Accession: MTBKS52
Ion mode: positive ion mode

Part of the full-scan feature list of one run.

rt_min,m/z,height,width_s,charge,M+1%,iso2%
11.03,143.068,1.0e1,5,-,-,-
11.05,128.952,3.6e1,28,-,-,-
11.06,100.011,1.3e1,12,-,-,-
11.06,145.929,1.2e1,6,-,-,-
11.06,100.956,8.1e0,5,-,-,-
11.06,138.973,8.1e0,8,-,-,-
11.07,527.232,3.2e1,2,-,-,-
11.07,159.961,1.2e1,4,-,-,-
11.08,334.242,2.8e1,6,-,-,-
11.08,144.977,1.3e1,2,-,-,-
11.08,169.979,1.3e1,6,-,-,-
11.09,110.519,1.3e1,5,-,-,-
11.09,156.967,9.1e0,4,-,-,-
11.09,137.975,8.4e0,3,-,-,-
11.15,130.969,2.8e1,7,-,-,-
11.15,143.959,2.5e1,24,-,-,-
11.17,470.239,9.1e0,5,-,-,-
11.18,635.191,1.2e1,7,-,-,-
11.19,505.259,3.4e1,4,-,-,-
11.19,130.964,3.0e1,6,-,-,-
11.19,169.975,1.1e1,3,-,-,-
11.20,559.161,1.7e1,2,-,-,-
11.20,259.210,9.1e0,5,-,-,-
11.21,141.957,3.9e1,5,-,-,-
11.22,487.245,4.8e1,5,-,-,-
11.22,144.985,1.3e1,8,-,-,-
11.22,113.012,1.3e1,4,-,-,-
11.23,579.282,3.7e1,14,-,-,-
11.23,528.231,2.0e1,6,-,-,-
11.24,469.240,3.5e1,6,-,-,-
11.25,186.957,3.5e1,11,-,-,-
11.25,156.983,9.9e0,4,-,-,-
11.26,637.199,1.0e1,8,-,-,-
11.26,353.266,2.5e1,5,-,-,-
11.26,112.516,1.6e1,7,-,-,-
11.26,117.960,1.1e1,4,-,-,-
11.26,159.966,1.0e1,4,-,-,-
11.27,113.961,4.6e1,5,-,-,-
11.28,110.017,3.9e1,36,-,-,-
11.30,527.237,6.9e1,16,-,-,-
11.30,113.964,4.8e1,19,-,-,-
11.30,529.250,2.2e1,9,-,-,-
11.30,112.952,8.2e0,5,-,-,-
11.31,558.173,2.5e1,5,-,-,-
11.31,165.981,1.4e1,6,-,-,-
11.31,335.253,5.9e1,10,-,-,-
11.31,479.291,4.3e1,7,-,-,-
11.31,140.998,2.1e1,5,-,-,-
11.32,505.259,5.0e1,7,-,-,-
11.32,469.233,4.1e1,10,-,-,-
11.32,488.262,2.1e1,6,-,-,-
11.32,102.032,9.1e0,3,-,-,-
11.33,487.241,6.7e1,6,-,-,-
11.33,505.250,4.5e1,4,-,-,-
11.33,633.181,1.4e1,6,-,-,-
11.33,157.080,1.3e1,3,-,-,-
11.34,560.162,1.4e1,3,-,-,-
11.36,159.967,1.3e1,7,-,-,-
11.36,470.236,1.1e1,3,-,-,-
11.37,635.195,1.7e1,4,-,-,-
11.37,114.971,1.2e1,8,-,-,-
11.37,580.270,2.3e1,6,-,-,-
11.38,141.965,5.0e1,5,-,-,-
11.38,115.969,2.1e1,6,-,-,-
11.38,261.220,1.7e1,6,-,-,-
11.38,500.275,1.6e1,5,-,-,-
11.39,186.954,3.8e1,4,-,-,-
11.40,487.245,6.2e1,4,-,-,-
11.40,537.300,5.0e1,4,-,-,-
11.40,101.066,1.1e1,5,-,-,-
11.40,223.986,8.1e0,3,-,-,-
11.42,111.522,2.3e1,4,-,-,-
11.42,241.892,1.5e1,5,-,-,-
11.42,334.257,1.3e1,6,-,-,-
11.42,100.010,1.1e1,6,-,-,-
11.42,335.259,6.2e1,10,-,-,-
11.42,527.227,4.8e1,4,-,-,-
11.42,143.960,2.9e1,17,-,-,-
11.43,240.100,1.1e1,4,-,-,-
11.43,117.960,1.0e1,8,-,-,-
11.43,102.030,9.0e0,10,-,-,-
11.44,580.279,2.1e1,5,-,-,-
11.44,182.972,2.1e1,5,-,-,-
11.44,482.338,1.0e1,5,-,-,-
11.45,619.267,2.0e1,6,-,-,-
11.45,635.203,2.0e1,5,-,-,-
11.46,169.973,1.2e1,9,-,-,-
11.47,579.276,6.2e1,14,-,-,-
11.47,633.191,2.1e1,5,-,-,-
11.47,261.218,1.9e1,10,-,-,-
11.47,101.073,1.1e1,4,-,-,-
11.48,158.005,9.1e0,5,-,-,-
11.48,112.513,1.8e1,5,-,-,-
11.48,165.990,8.6e0,4,-,-,-
11.49,141.958,5.2e1,8,-,-,-
11.50,113.014,2.1e1,18,-,-,-
11.51,479.299,3.6e1,6,-,-,-
11.51,336.269,1.7e1,7,-,-,-
11.51,261.226,1.5e1,3,-,-,-
11.51,634.190,8.1e0,4,-,-,-
11.52,537.302,6.8e1,7,1,36,-
11.52,353.265,6.5e1,17,-,-,-
11.52,140.993,2.1e1,10,-,-,-
11.52,470.238,2.1e1,3,-,-,-
11.53,130.966,2.0e1,10,-,-,-
11.54,142.972,9.1e0,4,-,-,-
11.56,287.621,9.1e0,2,-,-,-
11.57,241.884,1.8e1,4,-,-,-
11.58,336.257,1.9e1,4,-,-,-
11.58,158.002,1.4e1,6,-,-,-
11.59,529.249,3.3e1,8,-,-,-
11.59,184.986,2.7e1,3,-,-,-
11.60,114.971,1.1e1,2,-,-,-
11.61,186.961,4.2e1,5,-,-,-
11.61,113.960,3.9e1,2,-,-,-
11.61,128.955,2.6e1,7,-,-,-
11.61,243.888,1.3e1,3,-,-,-
11.62,527.221,4.5e1,5,-,-,-
11.62,354.278,1.6e1,4,-,-,-
11.63,469.234,5.2e1,5,1,29,-
11.63,141.957,3.2e1,7,-,-,-
11.64,333.244,6.3e1,5,-,-,-
11.64,241.880,1.3e1,5,-,-,-
11.64,480.309,9.1e0,6,-,-,-
11.65,471.245,1.3e1,5,-,-,-
11.67,527.231,4.9e1,3,-,-,-
11.67,337.270,2.7e1,7,-,-,-
11.68,489.244,2.2e1,3,-,-,-
11.68,507.256,1.9e1,5,-,-,-
11.68,130.965,1.7e1,2,-,-,-
11.68,532.354,1.2e1,5,-,-,-
11.68,112.959,9.1e0,4,-,-,-
11.69,529.244,3.1e1,9,-,-,-
11.69,117.956,1.1e1,5,-,-,-
11.69,142.993,9.1e0,3,-,-,-
11.70,128.949,3.1e1,5,-,-,-
11.70,157.086,1.5e1,10,-,-,-
11.71,113.963,4.4e1,27,-,-,-
11.71,542.313,2.2e1,6,-,-,-
11.71,101.073,8.9e0,6,-,-,-
11.72,186.956,2.8e1,3,-,-,-
11.72,156.988,1.0e1,7,-,-,-
11.74,241.881,1.8e1,3,-,-,-
11.74,100.009,9.8e0,16,-,-,-
11.75,579.285,2.8e1,3,-,-,-
11.75,538.291,1.5e1,5,-,-,-
11.75,144.982,1.1e1,2,-,-,-
11.76,279.229,1.3e1,4,-,-,-
11.77,354.263,1.4e1,5,-,-,-
11.78,130.964,2.0e1,13,-,-,-
11.80,117.961,1.2e1,9,-,-,-
11.80,489.247,1.5e1,3,-,-,-
11.80,172.979,9.1e0,3,-,-,-
11.81,115.964,2.6e1,30,-,-,-
11.81,149.940,9.1e0,5,-,-,-
11.82,139.987,4.3e1,25,-,-,-
11.82,137.965,1.2e1,4,-,-,-
11.83,113.012,2.2e1,3,-,-,-
11.83,125.961,1.0e1,2,-,-,-
11.85,101.069,1.2e1,5,-,-,-
11.86,337.276,2.4e1,6,-,-,-
11.88,184.986,3.1e1,14,-,-,-
11.88,579.291,1.5e1,3,-,-,-
11.88,415.296,1.5e1,3,-,-,-
11.89,496.331,1.4e1,3,-,-,-
11.89,138.974,1.0e1,5,-,-,-
11.91,141.960,5.1e1,5,-,-,-
11.91,128.951,2.4e1,7,-,-,-
11.91,223.992,1.6e1,4,-,-,-
11.91,327.249,1.1e1,4,-,-,-
11.91,101.503,8.4e0,3,-,-,-
11.91,489.344,2.0e1,7,-,-,-
11.91,156.976,1.2e1,4,-,-,-
11.92,522.279,2.0e1,7,-,-,-
11.92,112.961,1.3e1,10,-,-,-
11.92,140.953,1.0e1,10,-,-,-
11.93,140.998,2.2e1,13,-,-,-
11.94,241.886,2.1e1,6,-,-,-
11.94,145.956,1.8e1,8,-,-,-
11.94,165.980,9.1e0,4,-,-,-
11.94,503.352,8.1e0,7,-,-,-
11.95,112.517,1.4e1,5,-,-,-
11.96,490.300,1.1e1,2,-,-,-
11.96,572.427,1.0e1,5,-,-,-
11.97,459.316,1.5e1,7,-,-,-
11.97,335.271,6.1e1,6,-,-,-
11.97,522.291,1.7e1,4,-,-,-
11.97,142.984,1.2e1,5,-,-,-
11.98,186.953,2.1e1,3,-,-,-
11.98,241.879,1.7e1,7,-,-,-
11.98,314.234,1.2e1,4,-,-,-
11.99,158.962,5.8e1,50,1,19,-
11.99,528.399,1.5e1,10,-,-,-
11.99,223.985,1.3e1,3,-,-,-
12.00,158.959,5.2e1,4,-,-,-
12.00,410.354,1.5e1,4,-,-,-
12.00,498.404,1.0e1,6,-,-,-
12.01,445.312,5.5e1,10,-,-,-
12.01,184.983,3.0e1,10,-,-,-
12.02,507.258,1.4e1,4,-,-,-
12.02,313.236,6.7e1,12,-,-,-
12.02,100.009,1.3e1,6,-,-,-
12.03,143.958,3.5e1,42,-,-,-
12.03,440.351,2.8e1,7,-,-,-
12.03,380.326,2.1e1,5,-,-,-
12.03,327.251,1.7e1,5,-,-,-
12.03,112.957,8.9e0,8,-,-,-
12.04,523.275,8.8e0,4,-,-,-
12.05,402.287,2.5e1,10,-,-,-
12.05,130.966,2.0e1,29,-,-,-
12.05,572.441,1.2e1,2,-,-,-
12.06,241.882,1.5e1,3,-,-,-
12.06,489.245,1.1e1,3,-,-,-
12.07,139.984,4.3e1,5,-,-,-
12.07,489.334,2.4e1,5,-,-,-
12.07,157.081,1.8e1,4,-,-,-
12.07,243.882,1.5e1,5,-,-,-
12.07,485.392,1.4e1,5,-,-,-
12.08,335.270,6.7e1,4,-,-,-
12.08,113.967,3.2e1,5,-,-,-
12.08,410.348,1.7e1,4,-,-,-
12.08,182.966,3.4e1,5,-,-,-
12.08,115.964,2.9e1,7,-,-,-
12.08,396.333,2.4e1,4,-,-,-
12.09,108.962,9.0e0,4,-,-,-
12.10,415.297,4.4e1,9,-,-,-
12.10,241.885,1.8e1,6,-,-,-
12.10,140.954,1.0e1,6,-,-,-
12.11,110.017,3.5e1,73,-,-,-
12.12,144.978,1.1e1,3,-,-,-
12.12,112.966,1.1e1,5,-,-,-
12.13,141.957,3.6e1,6,-,-,-
12.13,327.243,2.4e1,4,-,-,-
12.13,423.329,1.7e1,7,-,-,-
12.13,313.233,5.6e1,7,-,-,-
12.13,101.068,1.7e1,9,-,-,-
12.13,433.234,1.5e1,2,-,-,-
12.13,503.351,9.5e0,6,-,-,-
12.13,117.956,9.1e0,6,-,-,-
12.14,100.507,4.1e1,64,-,-,-
12.14,184.986,3.1e1,13,-,-,-
12.16,440.360,3.4e1,6,-,-,-
12.16,115.966,2.8e1,12,-,-,-
12.16,579.280,1.0e1,4,-,-,-
12.17,454.289,3.3e1,4,-,-,-
12.18,497.339,4.1e1,14,-,-,-
12.18,396.332,2.2e1,4,-,-,-
12.18,157.085,1.9e1,7,-,-,-
12.19,402.287,2.5e1,4,1,28,-
12.19,112.515,2.2e1,18,-,-,-
12.19,313.230,5.2e1,6,-,-,-
12.19,371.271,4.4e1,7,-,-,-
12.20,335.270,5.0e1,5,-,-,-
12.20,349.287,1.8e1,5,-,-,-
12.20,117.960,1.6e1,3,-,-,-
12.20,159.966,1.2e1,4,-,-,-
12.20,314.237,1.1e1,4,-,-,-
12.21,113.964,4.2e1,13,-,-,-
12.21,379.298,3.0e1,5,-,-,-
12.21,489.336,2.2e1,3,-,-,-
12.22,445.313,5.5e1,10,-,-,-
12.22,291.253,1.1e1,4,-,-,-
12.23,141.960,5.1e1,11,-,-,-
12.23,423.336,1.5e1,4,-,-,-
12.24,144.982,1.3e1,6,-,-,-
12.24,101.078,9.1e0,3,-,-,-
12.24,158.002,9.1e0,7,-,-,-
12.24,415.294,3.7e1,5,-,-,-
12.25,128.951,2.4e1,19,-,-,-
12.25,130.009,8.1e0,5,-,-,-
12.26,327.247,3.5e1,4,-,-,-
12.26,117.963,1.0e1,4,-,-,-
12.27,138.976,1.3e1,7,-,-,-
12.27,101.507,9.1e0,6,-,-,-
12.28,139.988,5.6e1,26,-,-,-
12.28,143.956,3.6e1,5,-,-,-
12.28,497.346,3.0e1,2,-,-,-
12.28,140.953,1.2e1,4,-,-,-
12.30,184.982,3.4e1,3,-,-,-
12.30,415.301,3.1e1,5,-,-,-
12.30,454.289,2.9e1,3,-,-,-
12.30,140.991,2.7e1,4,-,-,-
12.30,165.979,1.8e1,4,-,-,-
12.30,100.011,1.5e1,10,-,-,-
12.31,154.969,2.0e1,6,-,-,-
12.31,518.316,9.1e0,7,-,-,-
12.32,449.296,9.1e0,4,-,-,-
12.33,371.276,3.1e1,5,-,-,-
12.33,405.257,8.7e0,6,-,-,-
12.34,143.960,4.1e1,13,-,-,-
12.34,243.884,1.9e1,4,-,-,-
12.34,157.080,1.6e1,4,-,-,-
12.34,101.006,9.1e0,6,-,-,-
12.35,125.967,1.2e1,6,-,-,-
12.35,101.071,1.6e1,6,-,-,-
12.38,184.982,3.8e1,3,-,-,-
12.38,115.964,3.0e1,8,-,-,-
12.39,113.961,3.3e1,3,-,-,-
12.40,243.889,1.9e1,6,-,-,-
12.40,349.294,9.1e0,2,-,-,-
12.41,165.987,1.7e1,5,-,-,-
12.41,111.976,1.6e1,4,-,-,-
12.42,522.349,4.6e1,8,-,-,-
12.42,112.515,2.1e1,11,-,-,-
12.43,128.948,2.2e1,8,-,-,-
12.43,223.983,2.0e1,4,-,-,-
12.43,125.971,1.1e1,4,-,-,-
12.44,140.994,2.6e1,8,-,-,-
12.44,100.010,1.5e1,4,-,-,-
12.45,182.969,2.9e1,5,-,-,-
12.45,517.367,1.7e1,4,-,-,-
12.46,371.277,1.4e1,5,-,-,-
12.47,415.305,1.6e1,9,-,-,-
12.48,184.986,3.9e1,5,-,-,-
12.49,130.967,1.4e1,6,-,-,-
12.50,138.974,1.3e1,6,-,-,-
12.50,258.888,9.1e0,6,-,-,-
12.50,157.998,9.1e0,4,-,-,-
12.51,113.014,2.2e1,35,-,-,-
12.51,101.509,8.1e0,5,-,-,-
12.52,301.143,2.7e1,6,-,-,-
12.52,128.953,1.8e1,4,-,-,-
12.52,165.987,1.8e1,9,-,-,-
12.52,125.965,1.1e1,4,-,-,-
12.52,137.962,1.2e1,7,-,-,-
12.52,169.974,8.1e0,5,-,-,-
12.54,100.013,1.7e1,9,-,-,-
12.56,101.008,1.0e1,5,-,-,-
12.57,522.350,2.8e1,5,-,-,-
12.57,154.964,1.7e1,4,-,-,-
12.57,258.894,1.1e1,4,-,-,-
12.57,140.958,9.5e0,5,-,-,-
12.58,366.381,9.1e0,5,-,-,-
12.58,474.355,8.1e0,7,-,-,-
12.59,111.519,4.5e1,40,-,-,-
12.59,243.890,1.9e1,6,-,-,-
12.60,141.957,5.5e1,10,-,-,-
12.60,153.981,8.3e0,3,-,-,-
12.62,531.257,9.1e0,3,-,-,-
12.63,429.318,3.0e1,5,-,-,-
12.63,522.353,2.9e1,4,-,-,-
12.63,429.310,3.6e1,4,-,-,-
12.63,113.966,3.2e1,12,-,-,-
12.63,313.901,1.1e1,3,-,-,-
12.64,523.338,1.1e1,4,-,-,-
12.65,186.968,3.4e1,9,-,-,-
12.66,140.991,2.9e1,12,-,-,-
12.66,430.320,1.3e1,7,-,-,-
12.67,517.371,2.1e1,5,-,-,-
12.67,149.024,1.8e1,7,-,-,-
12.67,407.331,9.1e0,5,-,-,-
12.68,143.957,3.7e1,4,-,-,-
12.68,301.142,3.4e1,6,-,-,-
12.68,113.963,3.1e1,19,-,-,-
12.70,130.969,1.1e1,5,-,-,-
12.70,114.013,8.8e0,4,-,-,-
12.71,178.991,1.0e1,2,-,-,-
12.72,473.343,3.0e1,9,-,-,-
12.72,468.387,1.4e1,7,-,-,-
12.73,113.014,2.7e1,12,-,-,-
12.73,125.964,1.4e1,4,-,-,-
12.73,158.000,9.7e0,7,-,-,-
12.74,158.962,4.5e1,10,-,-,-
12.74,531.258,1.1e1,3,-,-,-
12.76,139.987,6.1e1,27,-,-,-
12.76,184.981,4.5e1,4,-,-,-
12.76,165.989,2.1e1,9,-,-,-
12.79,111.978,9.1e0,5,-,-,-
12.79,429.313,4.3e1,3,-,-,-
12.79,144.982,1.3e1,13,-,-,-
12.81,143.962,3.7e1,5,-,-,-
12.81,137.963,1.0e1,5,-,-,-
12.81,157.999,8.3e0,5,-,-,-
12.82,115.963,2.8e1,15,-,-,-
12.82,157.084,2.1e1,8,-,-,-
12.83,143.958,5.0e1,15,-,-,-
12.83,128.947,1.5e1,6,-,-,-
12.84,139.984,5.4e1,3,-,-,-
12.84,337.268,4.1e1,4,-,-,-
12.84,112.517,2.3e1,7,-,-,-
12.85,429.320,4.6e1,17,-,-,-
12.85,117.964,1.2e1,3,-,-,-
12.85,138.980,1.1e1,4,-,-,-
12.85,430.316,1.1e1,4,-,-,-
12.85,126.965,8.1e0,5,-,-,-
12.86,158.964,3.8e1,15,-,-,-
12.86,128.952,2.2e1,16,-,-,-
12.87,141.960,4.3e1,8,-,-,-
12.88,182.962,3.3e1,4,-,-,-
12.88,141.955,3.1e1,6,-,-,-
12.88,141.982,2.7e1,5,-,-,-
12.90,111.518,4.3e1,40,-,-,-
12.90,243.886,2.9e1,3,-,-,-
12.90,147.948,9.0e0,2,-,-,-
12.91,140.993,3.5e1,11,-,-,-
12.91,140.952,1.2e1,3,-,-,-
12.92,101.504,1.2e1,8,-,-,-
12.93,125.966,1.1e1,5,-,-,-
12.93,101.964,8.1e0,7,-,-,-
12.95,110.018,2.3e1,6,-,-,-
